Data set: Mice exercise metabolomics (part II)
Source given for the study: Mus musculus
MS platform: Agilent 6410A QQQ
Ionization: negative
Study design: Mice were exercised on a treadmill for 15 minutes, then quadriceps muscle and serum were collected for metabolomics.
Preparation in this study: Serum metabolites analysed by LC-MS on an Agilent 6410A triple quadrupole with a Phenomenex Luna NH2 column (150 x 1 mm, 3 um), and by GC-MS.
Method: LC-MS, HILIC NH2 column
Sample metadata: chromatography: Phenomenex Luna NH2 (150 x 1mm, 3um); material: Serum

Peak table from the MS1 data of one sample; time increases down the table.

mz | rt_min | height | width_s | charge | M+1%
275.112 | 26.75 | 9.0e2 | 11 | - | -
221.849 | 26.75 | 8.7e2 | 19 | - | -
137.942 | 26.75 | 8.1e2 | 16 | - | -
414.879 | 26.75 | 6.9e2 | 10 | - | -
194.911 | 26.77 | 1.6e3 | 22 | - | -
293.898 | 26.77 | 9.3e2 | 38 | - | -
663.357 | 26.77 | 7.7e2 | 12 | - | -
294.900 | 26.77 | 7.5e2 | 6 | - | -
260.927 | 26.79 | 1.5e3 | 18 | - | -
257.825 | 26.79 | 1.5e3 | 19 | - | -
197.815 | 26.79 | 1.2e3 | 18 | - | -
505.274 | 26.79 | 1.1e3 | 5 | - | -
195.041 | 26.79 | 8.1e2 | 21 | - | -
155.067 | 26.79 | 7.1e2 | 8 | - | -
472.254 | 26.80 | 8.6e2 | 8 | - | -
289.104 | 26.80 | 7.1e2 | 7 | - | -
285.056 | 26.82 | 1.4e3 | 30 | - | -
329.933 | 26.82 | 8.9e2 | 18 | - | -
176.990 | 26.82 | 7.0e2 | 16 | - | -
311.918 | 26.84 | 1.3e3 | 19 | - | -
529.293 | 26.84 | 1.0e3 | 57 | - | -
637.350 | 26.84 | 7.7e2 | 15 | - | -
334.151 | 26.84 | 7.0e2 | 25 | - | -
352.869 | 26.84 | 7.0e2 | 5 | - | -
661.377 | 26.85 | 1.2e3 | 26 | 1 | 55
473.284 | 26.85 | 1.1e3 | 10 | - | -
121.036 | 26.85 | 8.1e2 | 21 | - | -
327.030 | 26.85 | 8.0e2 | 9 | - | -
341.114 | 26.85 | 7.1e2 | 9 | - | -
396.873 | 26.87 | 1.7e3 | 13 | - | -
293.187 | 26.87 | 8.8e2 | 13 | - | -
519.279 | 26.87 | 8.7e2 | 34 | - | -
168.970 | 26.87 | 8.2e2 | 54 | - | -
186.980 | 26.89 | 1.7e3 | 27 | - | -
444.251 | 26.89 | 1.2e3 | 18 | - | -
651.355 | 26.89 | 7.3e2 | 21 | - | -
477.270 | 26.90 | 1.4e3 | 20 | - | -
233.052 | 26.90 | 1.4e3 | 19 | - | -
390.260 | 26.90 | 1.2e3 | 19 | - | -
459.312 | 26.90 | 1.1e3 | 15 | - | -
234.011 | 26.90 | 8.8e2 | 9 | - | -
137.945 | 26.90 | 7.5e2 | 21 | - | -
330.981 | 26.92 | 1.7e3 | 23 | - | -
280.992 | 26.92 | 1.3e3 | 24 | - | -
517.279 | 26.92 | 1.1e3 | 16 | - | -
663.356 | 26.92 | 1.0e3 | 16 | - | -
465.290 | 26.92 | 9.6e2 | 14 | - | -
211.939 | 26.92 | 9.4e2 | 56 | - | -
406.254 | 26.92 | 8.0e2 | 31 | - | -
122.976 | 26.92 | 7.5e2 | 11 | - | -
289.109 | 26.92 | 7.4e2 | 7 | - | -
501.271 | 26.94 | 1.6e3 | 42 | 1 | 49
394.983 | 26.94 | 1.3e3 | 12 | - | -
271.168 | 26.94 | 1.0e3 | 9 | - | -
407.285 | 26.94 | 1.0e3 | 31 | - | -
261.132 | 26.94 | 9.0e2 | 19 | - | -
664.358 | 26.94 | 7.9e2 | 10 | - | -
444.980 | 26.95 | 1.5e3 | 10 | - | -
477.277 | 26.95 | 1.4e3 | 13 | - | -
274.889 | 26.95 | 1.2e3 | 33 | - | -
475.304 | 26.95 | 1.0e3 | 19 | - | -
499.289 | 26.95 | 8.8e2 | 14 | - | -
263.066 | 26.95 | 8.1e2 | 7 | - | -
599.383 | 26.95 | 7.2e2 | 10 | - | -
406.259 | 26.95 | 7.1e2 | 7 | - | -
635.361 | 26.97 | 1.7e3 | 45 | 1 | 44
174.067 | 26.97 | 1.6e3 | 34 | - | -
494.976 | 26.97 | 1.6e3 | 9 | - | -
581.372 | 26.97 | 1.4e3 | 42 | - | -
430.981 | 26.97 | 1.3e3 | 8 | - | -
290.910 | 26.97 | 1.1e3 | 26 | - | -
230.993 | 26.97 | 1.0e3 | 52 | - | -
423.280 | 26.97 | 9.6e2 | 26 | - | -
199.179 | 26.97 | 8.7e2 | 9 | - | -
416.275 | 26.99 | 1.4e3 | 47 | - | -
515.287 | 26.99 | 1.3e3 | 48 | - | -
470.261 | 26.99 | 1.2e3 | 68 | 1 | 47
248.052 | 26.99 | 1.1e3 | 41 | - | -
115.085 | 26.99 | 1.1e3 | 35 | - | -
434.300 | 26.99 | 1.1e3 | 39 | - | -
335.909 | 26.99 | 1.1e3 | 42 | - | -
480.976 | 26.99 | 1.1e3 | 7 | - | -
463.285 | 26.99 | 1.0e3 | 15 | - | -
460.239 | 26.99 | 9.3e2 | 36 | - | -
475.293 | 26.99 | 8.9e2 | 8 | - | -
345.095 | 26.99 | 6.9e2 | 9 | - | -
257.828 | 27.00 | 1.7e3 | 11 | - | -
214.923 | 27.00 | 1.7e3 | 46 | - | -
197.815 | 27.00 | 1.3e3 | 48 | - | -
544.972 | 27.00 | 1.2e3 | 8 | - | -
192.076 | 27.00 | 1.1e3 | 34 | - | -
644.962 | 27.02 | 1.7e3 | 8 | - | -
160.850 | 27.02 | 7.6e2 | 17 | - | -
121.037 | 27.02 | 7.2e2 | 25 | - | -
341.110 | 27.02 | 7.0e2 | 17 | - | -
459.306 | 27.04 | 1.2e3 | 12 | 1 | 45
250.988 | 27.04 | 1.1e3 | 20 | - | -
435.283 | 27.04 | 8.8e2 | 42 | - | -
530.318 | 27.04 | 6.9e2 | 16 | - | -
177.047 | 27.05 | 1.5e3 | 16 | - | -
253.025 | 27.05 | 1.4e3 | 43 | - | -
432.270 | 27.05 | 1.0e3 | 48 | - | -
241.223 | 27.05 | 8.6e2 | 17 | - | -
331.109 | 27.05 | 8.3e2 | 14 | - | -
138.944 | 27.05 | 7.9e2 | 22 | - | -
253.223 | 27.05 | 7.9e2 | 11 | - | -
233.052 | 27.07 | 1.6e3 | 23 | - | -
663.364 | 27.07 | 8.5e2 | 29 | - | -
447.277 | 27.09 | 1.5e3 | 66 | - | -
607.390 | 27.09 | 9.8e2 | 30 | - | -
465.283 | 27.09 | 9.0e2 | 18 | - | -
316.072 | 27.09 | 8.5e2 | 18 | - | -
293.184 | 27.10 | 1.1e3 | 23 | - | -
513.302 | 27.10 | 1.0e3 | 38 | - | -
259.825 | 27.10 | 8.8e2 | 20 | - | -
268.909 | 27.10 | 7.2e2 | 38 | - | -
330.082 | 27.10 | 6.9e2 | 8 | - | -
341.038 | 27.12 | 1.1e3 | 15 | - | -
249.980 | 27.12 | 9.2e2 | 12 | - | -
637.349 | 27.12 | 8.4e2 | 13 | - | -
199.175 | 27.12 | 8.2e2 | 17 | - | -
141.023 | 27.12 | 7.8e2 | 50 | - | -
162.845 | 27.12 | 7.6e2 | 13 | - | -
423.280 | 27.12 | 7.5e2 | 18 | - | -
270.945 | 27.12 | 7.2e2 | 9 | - | -
304.172 | 27.12 | 6.9e2 | 14 | - | -
259.925 | 27.14 | 1.0e3 | 4 | - | -
519.271 | 27.14 | 8.2e2 | 13 | - | -
335.798 | 27.14 | 7.8e2 | 12 | - | -
293.896 | 27.14 | 7.2e2 | 28 | - | -
195.816 | 27.15 | 1.1e3 | 8 | - | -
377.095 | 27.15 | 1.1e3 | 34 | - | -
271.162 | 27.15 | 8.6e2 | 14 | - | -
401.208 | 27.15 | 7.0e2 | 36 | - | -
115.080 | 27.17 | 1.2e3 | 8 | - | -
390.258 | 27.17 | 1.1e3 | 23 | - | -
195.037 | 27.17 | 8.7e2 | 8 | - | -
345.093 | 27.17 | 7.8e2 | 6 | - | -
486.256 | 27.17 | 7.5e2 | 19 | - | -
318.153 | 27.17 | 7.2e2 | 12 | - | -
299.824 | 27.19 | 1.5e3 | 6 | - | -
463.278 | 27.19 | 9.8e2 | 28 | - | -
333.807 | 27.19 | 7.1e2 | 49 | - | -
485.267 | 27.19 | 7.0e2 | 7 | - | -
311.917 | 27.20 | 9.3e2 | 24 | - | -
337.909 | 27.20 | 8.7e2 | 9 | - | -
234.005 | 27.20 | 7.8e2 | 21 | - | -
594.966 | 27.20 | 7.7e2 | 39 | - | -
117.005 | 27.20 | 7.6e2 | 10 | - | -
327.020 | 27.20 | 7.4e2 | 11 | - | -
361.193 | 27.20 | 7.1e2 | 12 | - | -
121.034 | 27.20 | 7.1e2 | 12 | - | -
155.953 | 27.22 | 1.7e3 | 29 | - | -
194.942 | 27.22 | 1.6e3 | 18 | - | -
209.073 | 27.22 | 1.6e3 | 86 | - | -
505.286 | 27.24 | 1.1e3 | 15 | - | -
289.107 | 27.24 | 8.5e2 | 10 | - | -
275.116 | 27.25 | 1.1e3 | 31 | - | -
473.286 | 27.25 | 1.1e3 | 41 | - | -
517.280 | 27.25 | 9.5e2 | 32 | - | -
345.096 | 27.25 | 9.1e2 | 37 | - | -
329.101 | 27.25 | 7.0e2 | 12 | - | -
314.912 | 27.27 | 1.4e3 | 49 | - | -
250.987 | 27.27 | 1.2e3 | 16 | - | -
284.274 | 27.27 | 1.2e3 | 35 | - | -
341.040 | 27.27 | 9.2e2 | 8 | - | -
160.850 | 27.27 | 8.0e2 | 20 | - | -
235.120 | 27.27 | 7.1e2 | 9 | - | -
219.853 | 27.29 | 1.4e3 | 36 | - | -
116.970 | 27.29 | 1.3e3 | 8 | - | -
259.826 | 27.30 | 7.7e2 | 7 | - | -
274.061 | 27.32 | 1.1e3 | 22 | - | -
212.937 | 27.32 | 9.4e2 | 48 | - | -
274.886 | 27.32 | 8.4e2 | 12 | - | -
460.245 | 27.32 | 8.0e2 | 15 | - | -
335.804 | 27.32 | 7.4e2 | 33 | - | -
257.935 | 27.34 | 1.2e3 | 7 | - | -
230.923 | 27.34 | 1.1e3 | 9 | - | -
290.912 | 27.34 | 1.0e3 | 11 | - | -
257.825 | 27.35 | 1.7e3 | 29 | - | -
607.384 | 27.35 | 8.5e2 | 18 | 1 | 56
352.863 | 27.35 | 7.8e2 | 43 | - | -
172.836 | 27.35 | 7.6e2 | 12 | - | -
299.826 | 27.37 | 1.7e3 | 48 | - | -
272.891 | 27.37 | 1.5e3 | 33 | - | -
234.010 | 27.37 | 1.0e3 | 14 | - | -
199.174 | 27.39 | 6.9e2 | 15 | - | -
177.047 | 27.40 | 1.7e3 | 20 | - | -
174.065 | 27.40 | 1.6e3 | 23 | - | -
196.911 | 27.40 | 1.4e3 | 69 | - | -
263.060 | 27.40 | 1.2e3 | 25 | - | -
341.115 | 27.40 | 7.5e2 | 32 | - | -
214.919 | 27.42 | 1.7e3 | 42 | - | -
233.048 | 27.42 | 1.3e3 | 16 | - | -
197.000 | 27.42 | 1.0e3 | 30 | - | -
271.093 | 27.42 | 8.9e2 | 19 | - | -
449.293 | 27.44 | 9.3e2 | 19 | - | -
261.133 | 27.45 | 8.6e2 | 14 | - | -
175.171 | 27.45 | 6.9e2 | 20 | - | -
326.034 | 27.47 | 1.2e3 | 42 | - | -
